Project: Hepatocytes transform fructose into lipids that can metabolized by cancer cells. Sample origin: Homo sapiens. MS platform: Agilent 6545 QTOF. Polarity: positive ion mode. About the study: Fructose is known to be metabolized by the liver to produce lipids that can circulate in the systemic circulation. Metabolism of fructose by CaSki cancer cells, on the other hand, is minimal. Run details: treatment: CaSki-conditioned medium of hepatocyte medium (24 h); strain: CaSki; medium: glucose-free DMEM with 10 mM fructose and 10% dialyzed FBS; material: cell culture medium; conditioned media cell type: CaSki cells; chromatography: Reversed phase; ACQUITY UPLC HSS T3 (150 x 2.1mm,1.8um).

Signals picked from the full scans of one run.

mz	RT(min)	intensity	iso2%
419.3	12.93	2.8e2	-
634.5	12.93	2.6e2	-
412.9	12.95	3.0e2	-
484.8	12.96	3.2e2	-
214.9	12.96	4.0e2	-
286.9	12.99	4.0e2	-
792.7	13.00	4.0e2	-
902.7	13.00	2.9e2	-
880.7	13.01	3.0e2	-
224.9	13.01	5.9e2	-
578.5	13.01	4.7e2	-
704.5	13.03	3.5e2	-
491.4	13.04	3.2e2	-
858.7	13.05	3.5e2	-
820.5	13.06	2.5e2	-
702.2	13.07	5.0e2	-
434.8	13.08	4.6e2	-
880.7	13.09	3.2e2	-
796.6	13.11	4.0e2	-
704.5	13.11	4.6e2	-
236.9	13.14	3.0e2	-
632.8	13.15	3.1e2	-
936.6	13.16	2.8e2	-
226.2	13.18	6.1e2	-
212.2	13.18	5.5e2	-
744.5	13.18	3.1e2	-
303.3	13.19	6.9e2	-
296.3	13.19	4.5e2	-
240.2	13.20	6.4e2	-
184.2	13.20	5.5e2	-
382.4	13.20	5.4e2	-
716.4	13.20	3.7e2	-
377.3	13.20	3.1e2	-
170.2	13.21	6.8e2	-
156.1	13.21	5.8e2	-
332.9	13.21	3.8e2	-
254.2	13.21	5.8e2	-
341.4	13.21	3.3e2	-
672.4	13.21	2.8e2	-
268.3	13.22	7.2e2	-
447.4	13.25	4.8e2	-
534.5	13.25	6.7e2	-
792.8	13.25	3.2e2	-
214.9	13.25	3.0e2	-
908.6	13.25	2.4e2	-
304.3	13.26	2.7e2	-
625.4	13.28	5.4e2	-
669.4	13.28	4.5e2	-
420.3	13.29	4.2e2	-
726.5	13.31	5.6e2	-
836.8	13.31	3.8e2	-
434.8	13.33	3.9e2	-
858.7	13.34	3.3e2	-
258.9	13.35	2.4e2	-
936.6	13.37	2.5e2	-
484.4	13.40	4.0e2	-
952.6	13.41	2.5e2	-
836.8	13.42	3.1e2	-
520.4	13.43	5.6e2	-
352.9	13.45	5.3e2	-
440.4	13.45	4.0e2	-
744.5	13.47	3.0e2	-
752.6	13.48	4.7e2	-
792.8	13.49	3.1e2	-
420.4	13.51	5.5e2	-
236.9	13.52	4.1e2	-
484.4	13.52	3.8e2	-
507.4	13.53	5.3e2	-
936.6	13.55	2.9e2	-
704.5	13.58	3.3e2	-
814.8	13.64	2.9e2	-
434.8	13.65	3.3e2	-
980.6	13.68	2.5e2	-
716.4	13.72	3.8e2	-
672.4	13.73	3.4e2	-
332.3	13.73	3.2e2	-
339.3	13.74	4.4e2	-
434.8	13.74	4.0e2	-
579.5	13.74	6.7e2	-
708.6	13.74	3.7e2	-
580.5	13.77	3.3e2	-
484.4	13.78	4.7e2	-
236.9	13.78	3.6e2	-
352.9	13.79	3.8e2	-
352.4	13.88	4.9e2	-
339.3	13.89	3.3e2	-
672.4	13.89	2.7e2	-
704.5	13.91	4.5e2	-
908.6	13.92	3.1e2	-
936.6	13.92	3.0e2	-
678.5	13.93	2.8e2	-
484.4	13.94	3.6e2	-
214.9	13.94	2.8e2	-
304.3	13.95	3.4e2	-
374.9	13.95	2.4e2	-
456.8	13.98	4.3e2	-
748.5	13.98	3.3e2	-
716.4	13.98	3.2e2	-
660.8	14.00	4.8e2	-
892.5	14.06	4.6e2	-
374.9	14.06	3.3e2	-
936.6	14.08	2.8e2	-
366.4	14.10	5.8e2	-
339.3	14.12	4.0e2	-
467.4	14.13	4.8e2	-
748.5	14.13	3.2e2	-
660.5	14.14	4.8e2	-
825.5	14.16	5.9e2	-
784.5	14.17	3.8e2	-
808.5	14.18	3.4e2	-
288.9	14.18	2.5e2	-
842.6	14.19	5.4e2	-
936.6	14.20	3.1e2	-
304.3	14.21	4.4e2	-
515.4	14.21	2.6e2	-
434.8	14.22	2.7e2	-
284.3	14.24	4.5e2	-
374.9	14.27	3.6e2	-
704.5	14.27	3.3e2	-
412.4	14.27	5.2e2	-
456.8	14.27	3.5e2	-
716.4	14.27	2.7e2	-
484.8	14.30	2.8e2	-
484.4	14.35	4.0e2	-
792.6	14.35	2.6e2	-
572.9	14.38	3.1e2	-
214.9	14.38	2.5e2	-
330.3	14.39	4.8e2	-
456.8	14.39	3.6e2	-
704.5	14.39	3.0e2	-
236.9	14.40	2.7e2	-
434.8	14.43	3.0e2	-
936.6	14.44	3.2e2	-
864.5	14.51	2.9e2	-
660.8	14.52	5.5e2	-
704.5	14.52	2.8e2	-
236.9	14.52	2.8e2	-
824.6	14.61	4.3e2	-
716.4	14.61	4.0e2	-
564.4	14.61	3.0e2	-
704.5	14.62	3.4e2	-
805.3	14.63	2.8e2	-
660.5	14.64	4.8e2	-
776.2	14.65	4.9e2	-
766.5	14.65	2.5e2	-
163.0	14.66	3.4e2	-
332.3	14.67	4.6e2	-
519.4	14.69	3.8e2	-
284.3	14.70	5.5e2	-
744.5	14.71	3.2e2	-
864.5	14.71	3.5e2	-
606.5	14.72	3.8e2	-
748.5	14.75	3.2e2	-
672.4	14.75	3.0e2	-
440.4	14.75	2.7e2	-
551.3	14.80	5.6e2	-
378.3	14.81	4.8e2	-
573.3	14.81	3.7e2	-
332.9	14.81	3.5e2	-
568.4	14.81	3.1e2	-
727.7	14.82	5.0e2	-
449.4	14.83	3.8e2	-
404.3	14.83	3.2e2	-
682.8	14.84	3.4e2	-
236.9	14.85	3.7e2	-
936.6	14.88	3.5e2	-
456.8	14.90	2.8e2	-
780.6	14.92	4.8e2	-
697.5	14.94	5.4e2	-
711.5	14.95	4.6e2	-
691.4	14.95	6.6e2	-
523.5	14.95	6.5e2	-
908.6	14.95	2.7e2	-
754.6	14.96	3.4e2	-
653.4	14.97	3.5e2	-
748.5	14.99	3.3e2	-
236.9	15.05	3.0e2	-
449.4	15.06	4.6e2	-
440.4	15.07	3.0e2	-
288.9	15.10	3.2e2	-
736.6	15.16	4.8e2	-
440.4	15.17	2.9e2	-
322.9	15.18	3.2e2	-
484.4	15.24	4.4e2	-
716.4	15.24	4.3e2	-
236.9	15.24	3.7e2	-
616.8	15.24	3.5e2	-
633.5	15.25	3.4e2	-
304.3	15.27	3.0e2	-
672.4	15.28	3.5e2	-
284.3	15.30	3.8e2	-
704.5	15.31	3.3e2	-
908.6	15.31	3.2e2	-
635.5	15.34	3.3e2	-
585.4	15.34	5.0e2	-
648.5	15.34	3.1e2	-
447.3	15.36	4.8e2	-
425.4	15.37	3.2e2	-
638.8	15.40	2.4e2	-
660.8	15.42	2.8e2	-
422.4	15.45	4.6e2	-
224.9	15.45	4.3e2	-
284.3	15.47	3.5e2	-
304.3	15.48	3.1e2	-
456.8	15.50	2.9e2	-
502.4	15.51	4.8e2	-
486.4	15.51	4.5e2	-
542.4	15.52	4.1e2	-
551.5	15.54	4.0e2	-
288.9	15.54	3.3e2	-
464.4	15.54	4.1e2	-
892.5	15.62	4.8e2	-
286.9	15.65	6.2e2	-
748.5	15.65	2.7e2	-
332.9	15.66	3.1e2	-
346.3	15.69	4.1e2	-
908.6	15.70	2.8e2	-
304.3	15.72	3.9e2	-
236.9	15.72	2.7e2	-
672.4	15.76	3.0e2	-
704.5	15.78	3.6e2	-
678.5	15.78	2.2e2	-
333.3	15.79	4.8e2	-
806.6	15.81	3.2e2	-
936.6	15.82	3.2e2	-
748.5	15.83	2.8e2	-
484.4	15.86	3.9e2	-
288.9	15.92	3.8e2	-
396.9	15.93	3.3e2	-
852.7	15.95	5.7e2	-
850.3	15.95	3.5e2	-
864.5	15.97	2.9e2	-
936.6	15.99	3.4e2	-
716.4	16.02	4.4e2	-
284.3	16.03	4.2e2	-
454.4	16.06	3.4e2	-
440.4	16.08	4.1e2	-
909.5	16.10	2.7e2	-
164.9	16.13	2.6e2	-
288.9	16.14	4.4e2	-
936.6	16.14	3.4e2	-
672.4	16.14	3.1e2	-
482.4	16.15	3.2e2	-
552.5	16.16	3.7e2	-
440.4	16.17	3.5e2	-
346.3	16.21	6.1e2	-
782.6	16.21	3.4e2	-
704.5	16.23	3.9e2	-
304.3	16.24	3.4e2	-
808.6	16.25	5.2e2	-
744.5	16.28	3.3e2	-
809.7	16.28	3.1e2	-
522.6	16.31	5.3e2	-
673.5	16.31	5.2e2	-
284.3	16.31	4.3e2	-
704.5	16.34	3.4e2	-
164.9	16.37	3.8e2	-
758.6	16.38	3.8e2	-
695.5	16.38	3.7e2	-
908.5	16.38	3.6e2	-
849.5	16.41	3.5e2	-
454.4	16.41	3.5e2	-
304.3	16.42	4.6e2	-
628.4	16.42	2.7e2	-
673.5	16.43	6.1e2	-
788.5	16.43	2.8e2	-
224.9	16.46	3.3e2	-
700.4	16.48	2.5e2	-
764.6	16.54	5.5e2	-
440.4	16.55	4.0e2	-
864.5	16.56	3.0e2	-
304.3	16.56	5.3e2	-
369.4	16.60	5.8e2	-
515.4	16.60	3.8e2	-
390.4	16.60	4.5e2	-
484.4	16.60	4.3e2	-
360.4	16.61	2.9e2	-
677.6	16.62	6.6e2	-
406.3	16.62	3.1e2	-
788.5	16.62	2.6e2	-
501.4	16.63	4.0e2	-
284.3	16.65	4.4e2	-
936.6	16.65	2.6e2	-
224.9	16.66	3.6e2	-
668.6	16.67	3.0e2	-
804.5	16.69	5.3e2	-
792.6	16.70	2.9e2	-
224.9	16.80	2.5e2	-
418.9	16.81	3.6e2	-
722.5	16.82	3.2e2	-
936.6	16.83	3.3e2	-
284.3	16.85	2.9e2	-
217.0	16.86	3.2e2	-
202.9	16.90	4.4e2	-
748.5	16.90	3.4e2	-
892.5	16.99	4.5e2	-
936.6	16.99	3.9e2	-
454.4	17.01	3.0e2	-
486.4	17.02	4.2e2	-
195.1	17.04	4.5e2	-
164.9	17.04	2.7e2	-
198.2	17.04	4.1e2	-
285.3	17.05	6.7e2	-
926.3	17.05	6.1e2	-
563.6	17.05	6.0e2	-
509.5	17.05	5.7e2	-
156.1	17.05	4.1e2	-
700.4	17.05	3.2e2	-
1199.8	17.06	6.4e2	-
686.6	17.06	5.2e2	-
1217.8	17.06	4.3e2	-
247.2	17.06	4.2e2	-
383.3	17.06	3.8e2	-
482.4	17.06	2.7e2	-
597.5	17.07	4.3e2	-
648.6	17.07	3.5e2	-
371.3	17.08	5.9e2	-
360.4	17.08	4.9e2	-
226.2	17.08	3.1e2	-
566.6	17.09	6.4e2	-
590.5	17.09	4.6e2	-
170.2	17.09	4.2e2	-
391.3	17.09	4.5e2	-
163.0	17.09	3.1e2	-
263.2	17.10	7.0e2	-
537.5	17.10	3.2e2	-
772.6	17.11	6.2e2	-
228.2	17.11	4.2e2	-
751.5	17.11	4.1e2	-
746.6	17.11	3.3e2	-
864.5	17.11	2.6e2	-
564.6	17.12	3.1e2	-
427.4	17.12	3.1e2	-
716.4	17.13	4.3e2	-
501.4	17.16	3.5e2	-
880.7	17.17	3.7e2	-
515.4	17.19	3.0e2	-
761.5	17.23	2.7e2	-
665.6	17.24	4.7e2	-
936.6	17.24	2.9e2	-
695.5	17.24	4.6e2	-
704.5	17.24	4.4e2	-
547.4	17.24	4.1e2	-
569.4	17.24	3.5e2	-
634.5	17.25	6.0e2	-
462.8	17.27	3.6e2	-
694.5	17.28	7.2e2	-
651.6	17.29	4.3e2	-
582.5	17.31	7.1e2	-
650.6	17.31	6.7e2	-
687.6	17.38	5.6e2	-
673.5	17.39	7.4e2	-
761.6	17.40	3.9e2	-
551.6	17.48	6.3e2	-
810.6	17.48	5.1e2	-
284.3	17.48	3.4e2	-
304.3	17.48	2.9e2	-
530.4	17.48	6.4e2	-
936.6	17.50	2.9e2	-
164.9	17.51	3.6e2	-
413.3	17.51	3.4e2	-
952.6	17.56	2.8e2	-
492.4	17.58	6.1e2	-
520.4	17.58	4.5e2	-
594.4	17.58	3.1e2	-
849.5	17.58	2.3e2	-
700.4	17.60	3.1e2	-
202.9	17.61	3.1e2	-
744.5	17.61	2.8e2	-
360.4	17.62	6.8e2	-
440.4	17.62	3.2e2	-
216.9	17.63	3.4e2	-
164.9	17.67	3.3e2	-
832.5	17.67	3.2e2	-
792.6	17.69	2.8e2	-
694.5	17.72	3.7e2	-
202.9	17.72	2.6e2	-
908.5	17.79	2.6e2	-
666.6	17.81	3.4e2	-
202.9	17.82	3.7e2	-
643.3	17.85	5.4e2	-
792.6	17.87	3.4e2	-
748.5	17.87	6.6e2	-
284.3	17.89	4.0e2	-
304.3	17.95	2.7e2	-
202.9	17.96	3.3e2	-
199.0	17.97	3.2e2	-
216.9	17.99	3.5e2	-
672.4	18.00	3.3e2	-
564.5	18.03	5.3e2	-
601.4	18.05	3.6e2	-
586.5	18.06	5.4e2	-
583.4	18.06	3.4e2	-
202.9	18.06	2.6e2	-
761.6	18.10	5.3e2	-
672.4	18.11	2.5e2	-
864.5	18.13	3.0e2	-
936.6	18.15	2.5e2	-
216.9	18.16	5.1e2	-
440.4	18.16	2.6e2	-
